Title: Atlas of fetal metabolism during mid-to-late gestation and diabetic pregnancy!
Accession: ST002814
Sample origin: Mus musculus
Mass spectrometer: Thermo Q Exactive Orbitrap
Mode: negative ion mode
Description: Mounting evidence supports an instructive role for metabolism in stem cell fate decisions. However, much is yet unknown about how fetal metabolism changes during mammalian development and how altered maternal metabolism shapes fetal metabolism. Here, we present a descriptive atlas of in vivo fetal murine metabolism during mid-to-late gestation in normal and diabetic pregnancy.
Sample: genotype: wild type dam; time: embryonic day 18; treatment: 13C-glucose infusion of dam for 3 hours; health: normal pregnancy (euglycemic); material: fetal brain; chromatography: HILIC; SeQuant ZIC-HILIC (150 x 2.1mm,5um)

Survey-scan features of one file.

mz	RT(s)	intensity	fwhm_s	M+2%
147.0355	509	1.5e4	15	-
168.9885	512	1.7e5	19	-
361.0148	512	1.6e5	15	-
303.5342	512	1.4e5	19	-
73.0276	512	1.0e5	28	-
430.0322	512	8.0e4	19	-
853.0450	512	6.9e4	12	-
589.0200	512	6.7e4	12	-
503.9952	512	6.4e4	19	-
606.0184	512	4.6e4	12	-
769.0693	512	4.1e4	12	-
172.9559	512	4.1e4	57	-
339.0542	512	4.1e4	19	-
151.0410	512	4.0e4	22	-
400.0521	512	3.8e4	19	-
171.9984	512	3.7e4	19	-
275.0427	512	2.9e4	15	-
183.0279	512	2.6e4	28	-
191.9950	512	2.3e4	12	-
637.1045	512	2.1e4	12	-
94.9685	512	1.8e4	44	-
193.0257	515	1.4e5	28	-
150.0377	515	1.3e5	22	-
140.0024	515	1.2e5	25	-
351.0446	515	9.9e4	19	-
290.9654	515	8.8e4	22	-
140.0254	515	7.8e4	9	-
464.0438	515	7.3e4	15	-
447.9872	515	7.1e4	22	-
431.0350	515	6.5e4	19	-
212.5051	515	6.0e4	22	-
147.0079	515	5.8e4	19	-
492.0626	515	5.7e4	12	-
131.0239	515	4.9e4	19	-
147.0338	515	4.6e4	22	-
146.0258	515	3.4e4	28	-
202.0700	515	3.2e4	25	-
106.5052	515	2.4e4	12	-
251.0015	515	2.4e4	19	-
192.0114	515	2.4e4	31	-
357.0647	515	2.2e4	12	-
567.0363	518	1.8e5	19	-
115.0483	518	1.8e5	31	-
708.0547	518	1.3e5	19	-
398.1270	518	1.1e5	25	-
849.0731	518	9.4e4	19	-
182.9702	518	7.0e4	78	-
323.0751	518	5.0e4	25	-
140.0006	518	4.5e4	22	-
730.0368	518	4.4e4	16	-
426.1080	518	3.4e4	19	-
464.0930	518	2.5e4	19	-
332.0364	518	2.3e4	19	-
224.0806	518	2.3e4	41	-
188.0906	518	1.9e4	34	-
330.0681	518	1.6e4	12	-
141.0067	521	1.3e5	22	-
140.0142	521	1.2e5	22	-
139.9874	521	6.7e4	16	-
180.0022	521	6.3e4	25	-
990.0911	521	6.2e4	13	-
240.0161	521	6.0e4	28	-
260.0867	521	5.5e4	34	-
195.9671	521	4.7e4	22	-
140.0534	521	4.2e4	25	-
136.9892	521	3.8e4	25	-
467.0867	521	3.6e4	16	-
281.0421	521	3.2e4	13	-
249.1474	521	2.8e4	167	-
331.0342	521	2.4e4	13	-
318.9751	521	2.2e4	13	-
350.0466	521	2.1e4	19	-
605.1112	521	2.0e4	13	-
128.0695	521	1.4e4	22	-
340.9946	525	1.5e5	19	-
986.1195	525	1.2e5	13	-
219.9758	525	1.2e5	31	-
585.0478	525	1.1e5	19	-
726.0650	525	8.0e4	19	-
167.9950	525	7.7e4	22	-
233.0757	525	6.2e4	41	-
867.0820	525	6.0e4	13	-
223.9918	525	5.8e4	25	-
295.0789	525	4.1e4	19	-
276.0814	525	4.0e4	16	-
172.0229	525	3.5e4	31	-
492.1146	525	3.3e4	19	-
182.9729	525	3.0e4	31	-
539.1451	525	2.9e4	16	-
282.0253	525	2.9e4	13	-
78.9492	525	2.5e4	13	-
95.9595	525	2.1e4	16	-
324.9924	525	1.5e4	16	-
241.9580	525	1.5e4	16	-
317.1439	525	1.4e4	13	-
102.0257	528	1.6e5	19	-
351.0968	528	1.2e5	28	-
148.0221	528	1.2e5	16	-
303.0921	528	6.9e4	16	-
103.0291	528	6.9e4	16	-
139.9957	528	5.7e4	16	-
140.0186	528	5.7e4	22	-
488.0547	528	5.7e4	13	-
139.9649	528	5.6e4	22	-
447.0918	528	5.6e4	25	-
160.0227	528	4.7e4	19	-
140.0219	528	4.5e4	19	-
179.9895	528	4.5e4	22	-
201.0495	528	4.2e4	22	-
149.0255	528	3.9e4	13	-
464.0016	528	3.4e4	16	-
207.0427	528	2.4e4	22	-
607.0286	528	1.9e4	13	-
748.0438	528	1.8e4	13	-
105.9339	528	1.8e4	47	-
177.9654	528	1.8e4	16	-
448.1094	528	1.3e4	22	-
217.9868	531	1.7e5	22	-
362.0763	531	1.5e5	16	-
407.1038	531	1.5e5	16	-
219.0599	531	1.4e5	22	-
661.0406	531	9.2e4	13	-
246.0709	531	9.1e4	19	-
139.9980	531	7.9e4	16	-
274.1387	531	5.4e4	22	-
463.0598	531	4.7e4	13	-
295.9638	531	4.2e4	16	-
140.0203	531	3.8e4	22	-
223.0537	531	3.3e4	13	-
184.0590	531	2.9e4	44	-
184.9504	531	2.4e4	37	-
118.9965	531	2.2e4	28	-
400.9862	534	1.4e5	16	-
281.9341	534	6.7e4	16	-
184.9857	534	2.6e4	25	-
166.0203	534	2.3e4	50	-
259.9685	537	1.8e5	22	-
319.0340	537	1.7e5	16	-
364.0621	537	1.4e5	13	-
203.0650	537	1.2e5	19	-
297.9529	537	1.2e5	19	-
163.0226	537	1.1e5	28	-
400.0384	537	1.1e5	22	-
103.0017	537	1.1e5	25	-
336.0670	537	1.0e5	19	-
503.1576	537	8.4e4	28	-
342.0541	537	7.8e4	22	-
445.0145	537	6.8e4	15	-
194.9947	537	6.6e4	19	-
287.9926	537	6.3e4	19	-
270.9839	537	5.0e4	25	-
260.1229	537	3.4e4	12	-
210.0056	537	3.2e4	22	-
231.0251	537	3.0e4	19	-
449.0732	537	2.7e4	19	-
133.0059	540	1.7e5	25	63
179.0447	540	1.5e5	19	-
326.9860	540	1.2e5	15	-
291.0100	540	1.1e5	12	-
420.0180	540	7.0e4	19	-
379.0653	540	6.6e4	15	-
440.0305	540	6.4e4	19	-
574.9568	540	6.2e4	12	-
105.0173	540	5.7e4	28	-
400.9438	540	5.2e4	19	-
96.9632	540	5.2e4	25	-
396.0792	540	4.7e4	19	-
261.0054	540	4.6e4	19	-
252.0368	540	4.3e4	28	-
379.9263	540	4.2e4	28	-
463.1103	540	2.8e4	15	-
96.9548	540	2.6e4	22	-
179.0210	540	2.6e4	22	-
71.0119	543	1.8e5	12	-
387.1141	543	1.5e5	22	-
122.9048	543	1.5e5	22	-
133.9983	543	1.5e5	15	-
135.9429	543	1.2e5	31	-
609.0602	543	1.2e5	15	-
98.9718	543	1.1e5	28	-
523.9940	543	1.1e5	22	-
336.8681	543	1.0e5	15	-
455.9210	543	8.9e4	22	-
335.0986	543	8.7e4	22	-
261.0357	543	8.5e4	12	-
396.0640	543	8.4e4	31	-
300.9760	543	8.2e4	19	-
320.9780	543	7.8e4	19	-
433.9388	543	7.6e4	19	-
283.0275	543	7.6e4	34	-
125.0223	543	7.4e4	25	-
132.9705	543	6.9e4	19	-
225.0593	543	6.6e4	22	-
179.0424	543	6.5e4	19	-
531.9145	543	6.0e4	12	-
298.8585	543	5.4e4	15	-
311.1662	543	5.2e4	28	-
194.9328	543	5.1e4	15	-
258.9758	543	4.9e4	13	-
601.1333	543	4.5e4	12	-
318.8579	543	4.5e4	19	-
553.8964	543	3.8e4	16	-
135.0323	543	3.8e4	44	-
375.0068	543	3.5e4	13	-
477.9022	543	3.4e4	19	-
158.9231	546	1.7e5	19	-
390.8972	546	1.7e5	19	-
272.9217	546	1.6e5	19	-
133.0270	546	1.6e5	13	-
264.0373	546	1.4e5	25	-
133.0217	546	1.3e5	15	-
479.0743	546	1.3e5	16	-
398.9521	546	1.3e5	19	-
255.9106	546	1.3e5	19	-
362.9934	546	1.1e5	25	-
336.8844	546	1.1e5	25	-
294.9252	546	1.0e5	16	-
133.0244	546	1.0e5	16	-
318.9862	546	1.0e5	22	-
137.0229	546	9.8e4	22	-
543.0252	546	9.0e4	19	-
225.9826	546	8.6e4	19	-
239.0750	546	8.1e4	19	-
256.9079	546	7.7e4	22	-
198.9155	546	7.5e4	31	-
336.9972	546	7.4e4	25	-
280.0110	546	7.4e4	22	-
418.9701	546	7.3e4	25	-
175.9444	546	7.1e4	22	-
137.9384	546	7.1e4	16	-
234.9114	546	7.0e4	31	-
139.0048	546	6.8e4	31	-
182.9533	546	6.5e4	47	-
219.0339	546	6.2e4	28	-
364.9815	546	5.6e4	13	-
447.0683	546	5.5e4	12	-
382.9923	546	5.3e4	16	-
134.0046	546	5.3e4	13	-
401.0263	546	5.3e4	19	-
206.0647	546	5.2e4	19	-
219.0464	546	5.0e4	25	-
256.9154	546	4.9e4	16	-
396.9754	546	4.6e4	13	-
412.8661	546	4.4e4	19	-
325.1816	546	4.3e4	34	-
232.9002	546	4.2e4	22	-
132.9907	546	4.1e4	25	-
132.9717	546	3.8e4	28	-
135.0426	546	3.4e4	25	-
91.0292	546	2.4e4	88	-
272.9995	546	2.2e4	16	-
179.0810	549	1.7e5	25	-
201.0358	549	1.7e5	25	-
412.8789	549	1.6e5	25	-
308.0551	549	1.6e5	34	-
396.9884	549	1.4e5	25	-
314.8775	549	1.4e5	28	-
238.9749	549	1.4e5	19	-
252.9221	549	1.3e5	28	-
439.0819	549	1.3e5	22	-
519.0475	549	1.3e5	22	-
416.9627	549	1.1e5	28	-
231.9923	549	9.0e4	22	-
476.9543	549	6.5e4	22	-
274.0232	549	6.2e4	12	-
141.0171	549	5.9e4	25	-
72.9911	549	5.9e4	19	-
96.9702	549	5.4e4	31	-
239.9782	549	5.4e4	19	-
434.8605	549	5.3e4	25	-
496.9283	549	5.1e4	19	-
432.8530	549	4.3e4	19	-
245.0257	549	4.3e4	25	-
504.0070	549	4.2e4	19	-
521.0538	549	4.0e4	12	-
315.9551	549	4.0e4	22	-
318.9582	549	3.8e4	13	-
240.9814	549	3.6e4	16	-
114.9884	549	3.6e4	12	-
460.9920	549	3.4e4	12	-
330.8766	549	3.0e4	19	-
348.0229	549	3.0e4	19	-
316.9514	553	1.7e5	22	-
294.0474	553	1.7e5	16	-
394.0640	553	1.6e5	31	-
96.9784	553	1.2e5	22	-
196.8924	553	1.2e5	19	-
349.0188	553	1.2e5	25	-
266.9655	553	1.2e5	22	-
135.0364	553	1.1e5	22	-
484.9826	553	1.0e5	13	-
549.0581	553	9.2e4	16	-
378.9782	553	8.8e4	22	-
133.0044	553	8.3e4	25	-
295.0506	553	7.7e4	16	-
317.9548	553	7.2e4	19	-
133.0017	553	6.9e4	22	-
235.0114	553	5.3e4	25	-
350.0222	553	4.8e4	22	-
394.8429	553	4.7e4	22	-
414.8425	553	4.7e4	22	-
406.0303	553	4.6e4	34	-
232.9957	553	4.4e4	22	-
512.8181	553	4.4e4	22	-
236.9859	553	4.2e4	34	-
367.0072	553	4.0e4	13	-
393.0406	553	4.0e4	16	-
259.0672	553	3.5e4	22	-
351.0252	553	3.1e4	19	-
132.9940	556	1.5e5	19	-
171.9985	556	1.2e5	16	-
134.0316	556	1.1e5	25	-
417.0170	556	8.5e4	19	-
182.9897	556	7.5e4	92	-
296.0540	556	6.0e4	16	-
446.9730	556	5.6e4	16	-
132.9923	556	5.5e4	25	-
179.0255	556	5.4e4	19	-
133.0345	556	4.4e4	19	-
475.0259	556	3.9e4	19	-
194.9119	556	3.3e4	13	-
184.9867	556	3.0e4	25	-
356.8587	556	2.5e4	19	-
325.0608	556	2.4e4	12	-
252.9710	556	2.3e4	13	-
535.0324	559	1.2e5	19	-
377.0095	559	7.7e4	16	-
497.0507	559	7.2e4	16	-
135.0443	559	6.7e4	25	-
390.9515	559	5.3e4	22	-
232.9774	559	4.3e4	53	-
322.0509	559	4.0e4	16	-
207.0451	559	3.6e4	22	-
135.0223	559	3.6e4	41	-
289.1131	562	1.7e5	16	-
423.0189	562	7.7e4	16	-
290.1165	562	7.1e4	16	-
411.9920	562	4.6e4	16	-
291.1199	562	4.5e4	16	-
387.0890	562	4.1e4	13	-
379.0153	562	3.3e4	19	-
242.0318	562	2.8e4	16	-
426.9104	562	2.6e4	13	-
127.0492	562	1.4e4	185	-
415.0332	565	1.3e5	19	-
346.9449	565	6.7e4	32	-
182.9529	565	5.9e4	25	-
328.9344	565	5.4e4	19	-
587.0247	565	5.4e4	13	-
283.0212	565	4.8e4	19	-
178.9011	565	4.2e4	51	-
304.9797	565	3.6e4	19	-
96.9806	565	3.1e4	38	-
196.0102	565	2.7e4	13	-
364.9552	565	2.2e4	13	-
763.1849	565	1.7e4	13	-
388.9626	565	1.6e4	25	-
425.0772	568	1.4e5	19	-
282.0181	568	1.3e5	19	-
293.9669	568	9.0e4	19	-
283.5230	568	4.0e4	19	-
79.9551	568	3.9e4	22	-
126.0011	568	3.1e4	19	-
182.9946	568	2.9e4	94	-
153.9959	568	2.0e4	13	-
665.2095	572	1.3e5	22	-
338.9858	572	1.3e5	22	-
723.9066	572	7.6e4	23	-
449.0300	572	6.6e4	16	-
536.0644	572	6.5e4	19	-
135.0454	572	5.8e4	16	-
647.9106	572	5.4e4	35	-
460.0233	572	3.3e4	23	-
312.4615	572	3.1e4	23	-
135.0385	572	1.9e4	25	-
310.9857	572	1.7e4	25	-
252.4886	575	1.6e5	22	-
284.9760	575	1.0e5	22	-
506.0146	575	7.2e4	13	-
576.9435	575	7.0e4	19	-
158.9229	575	6.9e4	19	-
506.1095	575	4.8e4	19	-
180.5195	575	4.1e4	13	-
200.9915	575	3.3e4	13	-
587.9330	575	3.0e4	25	-
424.9735	575	3.0e4	22	-
641.9070	575	2.9e4	25	-
182.9732	575	2.8e4	143	-
126.4969	575	2.8e4	16	-
781.9529	575	2.5e4	16	-
645.9178	575	2.5e4	22	-
587.9740	575	2.3e4	16	-
481.0456	575	2.1e4	16	-
144.0645	575	1.4e4	16	-
134.0450	578	1.7e5	32	-
545.9635	578	1.1e5	22	-
480.9679	578	1.0e5	16	-
276.9785	578	1.0e5	22	-
549.9336	578	9.6e4	29	-
543.9301	578	9.4e4	22	-
